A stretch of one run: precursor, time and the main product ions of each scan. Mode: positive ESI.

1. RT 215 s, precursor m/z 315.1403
**high (> 20 %)** 105.039, 107.055, 149.068
**mid (5–20 %)** 133.072, 147.088, 150.071
**low (≤ 5 %)** 106.042, 145.075, 245.083

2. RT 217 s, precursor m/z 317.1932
**high (> 20 %)** 105.040, 107.055, 133.073, 149.068
**mid (5–20 %)** 108.059, 145.072, 147.088, 150.071, 187.122
**low (≤ 5 %)** 121.073, 134.076

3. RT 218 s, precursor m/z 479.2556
**high (> 20 %)** 107.055, 133.072, 187.122
**mid (5–20 %)** 108.058, 121.072, 145.073, 147.089, 149.069, 161.106, 188.126, 281.170
**low (≤ 5 %)** 173.070, 267.173, 282.176, 479.257

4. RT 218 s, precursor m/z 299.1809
**high (> 20 %)** 107.055, 133.074, 209.129
**mid (5–20 %)** 93.075, 95.055, 97.071, 99.051, 105.077, 107.092, 109.070, 111.049, 111.086, 121.071, 121.109, 123.088, 125.069, 125.102, 131.056, 131.097, 139.082, 147.090, 149.069, 149.108, 157.109, 163.118, 167.115, 173.107, 178.107, 187.121, 191.114, 207.153, 211.090, 241.111, 249.165, 267.172, 297.183

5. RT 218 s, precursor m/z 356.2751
**high (> 20 %)** 86.102, 98.102, 105.039, 128.114, 183.197
**mid (5–20 %)** 99.106, 100.117, 107.091, 123.050, 127.129, 130.095, 135.087, 145.108, 149.067, 149.107, 153.100, 155.131, 157.115, 161.106, 163.084, 171.096, 179.080, 181.062, 205.058, 211.193, 215.036, 225.058, 227.071, 241.204, 245.077, 257.105, 354.214
**low (≤ 5 %)** 125.105, 135.125, 147.058, 159.105

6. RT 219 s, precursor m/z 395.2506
**high (> 20 %)** 89.065, 133.094, 177.122, 393.209
**mid (5–20 %)** 73.035, 87.051, 90.068, 102.074, 105.039, 107.056, 107.094, 120.089, 123.086, 125.104, 131.074, 134.098, 135.089, 146.070, 146.104, 160.121, 163.123, 166.099, 181.059, 204.053, 209.127, 241.090, 247.102, 263.092, 279.138, 287.163, 301.115, 351.256, 375.216, 377.214, 379.257, 393.254

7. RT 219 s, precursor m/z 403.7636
**high (> 20 %)** 80.060, 89.065, 133.094, 144.084, 144.111, 177.123, 196.097, 205.102, 207.067, 218.113, 233.082, 240.123, 251.096, 277.112, 381.215, 381.723
**mid (5–20 %)** 105.041, 107.079, 123.090, 127.081, 161.076, 163.036, 167.079, 174.082, 181.061, 189.054, 195.110, 221.145, 225.085, 245.164, 262.142, 284.156, 303.128, 321.141, 389.215

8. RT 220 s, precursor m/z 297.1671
**high (> 20 %)** 105.076, 107.056, 133.073, 215.035
**mid (5–20 %)** 107.091, 131.092, 134.076, 135.087, 159.126, 179.012, 197.026
**low (≤ 5 %)** 81.075, 91.060, 97.073, 99.050, 105.041, 121.109, 123.088, 125.066, 153.099, 161.001, 177.102, 195.115

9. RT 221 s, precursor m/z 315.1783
**high (> 20 %)** 105.040, 107.056, 133.073, 149.069
**mid (5–20 %)** 105.076, 108.059, 134.075, 150.073
**low (≤ 5 %)** 121.072

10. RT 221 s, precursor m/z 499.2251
**high (> 20 %)** 105.040, 107.056, 149.069, 181.060, 197.024, 215.036, 233.094, 267.071, 285.081, 286.085, 291.139, 305.044, 305.146, 499.226
**mid (5–20 %)** 108.056, 133.074, 151.048, 179.008, 187.124, 211.107, 230.083, 233.129, 259.075, 267.106, 268.075, 283.041, 287.100, 287.135, 289.086, 289.122, 291.175, 292.140, 293.156, 303.047, 365.045, 470.132

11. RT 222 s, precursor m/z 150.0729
**high (> 20 %)** 77.044, 95.056, 105.042
**mid (5–20 %)** 106.045

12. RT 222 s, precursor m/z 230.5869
**high (> 20 %)** 105.041, 149.069, 179.013, 197.025, 215.037
**mid (5–20 %)** 77.044, 95.056, 106.044, 150.073, 161.001, 216.040
**low (≤ 5 %)** 163.038, 198.029

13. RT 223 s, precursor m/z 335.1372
**high (> 20 %)** 105.041, 149.070, 163.039, 179.013, 197.025, 215.037, 230.085, 267.071, 285.084
**mid (5–20 %)** 106.044, 145.027, 161.002, 181.050, 207.068, 216.040, 225.079, 249.060, 286.086
**low (≤ 5 %)** 95.056, 198.029, 231.088, 233.049, 268.075

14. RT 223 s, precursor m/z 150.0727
**high (> 20 %)** 77.044, 95.055, 105.042
**mid (5–20 %)** 106.046

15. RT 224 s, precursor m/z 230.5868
**high (> 20 %)** 105.041, 149.069, 179.013, 197.025, 215.036
**mid (5–20 %)** 77.044, 95.055, 106.044, 150.072, 161.002, 216.040
**low (≤ 5 %)** 163.039, 181.051, 198.028

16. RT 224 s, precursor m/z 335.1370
**high (> 20 %)** 105.041, 149.069, 163.038, 179.013, 197.025, 215.037, 230.085, 267.071, 285.083
**mid (5–20 %)** 106.043, 145.027, 161.002, 181.050, 207.068, 225.079, 249.060, 286.087
**low (≤ 5 %)** 95.055, 150.072, 216.039, 231.088, 233.047, 268.075

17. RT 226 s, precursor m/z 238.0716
**high (> 20 %)** 105.040, 150.993, 169.005
**mid (5–20 %)** 81.041, 91.060, 95.055, 105.078, 119.091, 132.982, 133.110, 149.069, 163.038, 177.008, 197.025, 212.999, 215.038, 229.091
**low (≤ 5 %)** 79.062, 93.075, 117.078, 161.007

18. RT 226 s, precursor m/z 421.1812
**high (> 20 %)** 105.040, 149.069, 247.101
**mid (5–20 %)** 150.073, 211.109, 229.089
**low (≤ 5 %)** 211.079, 421.181

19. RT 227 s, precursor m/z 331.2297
**high (> 20 %)** 105.040, 149.069, 331.230
**mid (5–20 %)** 150.072, 197.025, 215.035, 230.084, 255.128, 285.081, 329.214
**low (≤ 5 %)** 163.039, 179.011, 212.116, 227.130, 241.110, 256.129, 267.070, 301.140

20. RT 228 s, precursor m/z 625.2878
**high (> 20 %)** 181.061, 622.068, 623.070
**mid (5–20 %)** 182.064, 265.160, 301.115, 478.017, 540.040
**low (≤ 5 %)** 325.113, 343.122, 393.996, 558.051

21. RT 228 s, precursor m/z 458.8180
**high (> 20 %)** 89.066, 102.075, 133.094, 149.069, 177.123, 233.092, 251.177
**mid (5–20 %)** 73.034, 80.061, 87.050, 105.041, 124.089, 146.103, 150.072, 155.108, 215.037, 230.087, 234.096, 235.105, 247.073, 247.104, 249.159, 250.166, 251.146, 252.181, 265.178, 267.069, 285.082, 301.114, 319.132, 416.243, 457.265
**low (≤ 5 %)** 120.088, 283.107, 437.270, 456.253

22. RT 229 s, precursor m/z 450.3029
**high (> 20 %)** 89.066, 102.074, 105.040, 133.094, 149.068, 177.123, 233.093
**mid (5–20 %)** 71.054, 73.035, 80.059, 87.049, 111.080, 124.089, 125.105, 146.102, 151.083, 155.109, 157.096, 169.145, 197.016, 199.111, 215.034, 219.116, 219.161, 221.153, 237.124, 239.073, 239.145, 247.103, 259.104, 263.096, 267.072, 275.099, 285.086, 447.230, 447.270

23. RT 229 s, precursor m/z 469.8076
**high (> 20 %)** 89.066, 133.094, 177.123, 233.090, 261.125, 467.290
**mid (5–20 %)** 73.034, 87.051, 90.068, 102.074, 124.088, 131.095, 134.101, 144.086, 149.069, 156.089, 166.099, 174.084, 196.096, 218.112, 221.151, 229.111, 240.126, 251.094, 262.139, 263.140, 277.112, 284.160, 309.105, 321.144, 447.264, 447.771, 449.283, 468.248, 468.287

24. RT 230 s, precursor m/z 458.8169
**high (> 20 %)** 89.066, 133.094, 233.092, 249.161
**mid (5–20 %)** 102.072, 124.088, 133.073, 143.113, 149.069, 169.094, 175.106, 177.124, 181.053, 198.125, 207.113, 209.134, 215.038, 225.111, 229.134, 230.092, 234.095, 245.084, 247.113, 249.120, 251.135, 251.175, 261.114, 263.102, 267.068, 285.078, 285.111, 295.071, 301.145, 303.103, 457.271
**low (≤ 5 %)** 95.093

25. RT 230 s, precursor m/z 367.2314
**high (> 20 %)** 197.024, 215.036, 251.140, 349.221, 365.215, 367.232
**mid (5–20 %)** 105.040, 125.068, 149.070, 161.000, 179.012, 209.085, 233.094, 252.143, 285.079, 293.152, 350.222, 365.161
**low (≤ 5 %)** 105.077, 133.109, 137.068, 137.104, 163.087, 167.082, 179.079, 181.046, 198.028, 207.113, 216.038, 233.047, 233.131, 249.160, 267.067, 291.175, 309.186, 347.208

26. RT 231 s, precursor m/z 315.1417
**high (> 20 %)** 105.040, 149.069, 156.086
**mid (5–20 %)** 92.056, 108.051, 150.071, 157.089, 158.018, 313.099
**low (≤ 5 %)** 154.070, 155.077, 156.020, 158.091, 173.068, 245.117

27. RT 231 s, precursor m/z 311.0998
**high (> 20 %)** 92.055, 108.051, 156.021, 156.086
**mid (5–20 %)** 154.071, 155.078, 157.089, 173.069, 218.036, 245.118, 311.100
**low (≤ 5 %)** 110.067, 127.058, 141.061, 230.094

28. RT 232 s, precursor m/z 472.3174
**high (> 20 %)** 73.033, 89.066, 102.073, 133.095, 177.123, 233.093, 263.104, 265.157, 469.298
**mid (5–20 %)** 80.059, 87.049, 105.039, 110.075, 111.080, 124.089, 131.093, 149.069, 149.105, 155.110, 197.025, 215.037, 231.074, 234.096, 249.165, 254.128, 261.126, 263.144, 267.072, 267.171, 283.152, 285.084, 295.066, 299.160, 313.080, 469.232, 470.294

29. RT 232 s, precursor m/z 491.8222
**high (> 20 %)** 89.065, 133.095, 144.086, 177.123, 233.091, 285.080, 301.118
**mid (5–20 %)** 73.032, 80.062, 87.051, 102.073, 105.042, 124.088, 149.069, 155.107, 166.101, 188.115, 196.100, 215.037, 218.111, 221.153, 240.126, 251.093, 263.104, 267.073, 277.111, 281.152, 281.188, 283.166, 285.181, 293.165, 303.053, 319.125, 321.141, 469.273, 489.295

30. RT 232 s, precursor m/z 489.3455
**high (> 20 %)** 89.065, 133.094, 144.085, 177.122, 233.090, 281.189
**mid (5–20 %)** 80.062, 102.073, 121.071, 124.087, 139.083, 149.069, 155.111, 166.101, 185.100, 221.149, 227.101, 227.132, 234.096, 243.129, 249.159, 251.094, 262.140, 263.102, 265.154, 277.120, 277.153, 279.145, 281.153, 283.165, 285.082, 301.112, 303.158, 311.102, 343.185, 487.298

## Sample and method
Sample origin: Homo sapiens
Acquired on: maXis
Study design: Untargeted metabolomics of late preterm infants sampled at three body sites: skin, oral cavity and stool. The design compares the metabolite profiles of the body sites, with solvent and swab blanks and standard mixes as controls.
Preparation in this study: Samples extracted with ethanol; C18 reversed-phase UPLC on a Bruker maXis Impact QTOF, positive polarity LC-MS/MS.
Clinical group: healthy late preterm infant
Material: feces
Method: C18 RP-UPLC maXis Impact positive mode
Tags: SEED, untargeted metabolomics, skin, fecal, oral
MassIVE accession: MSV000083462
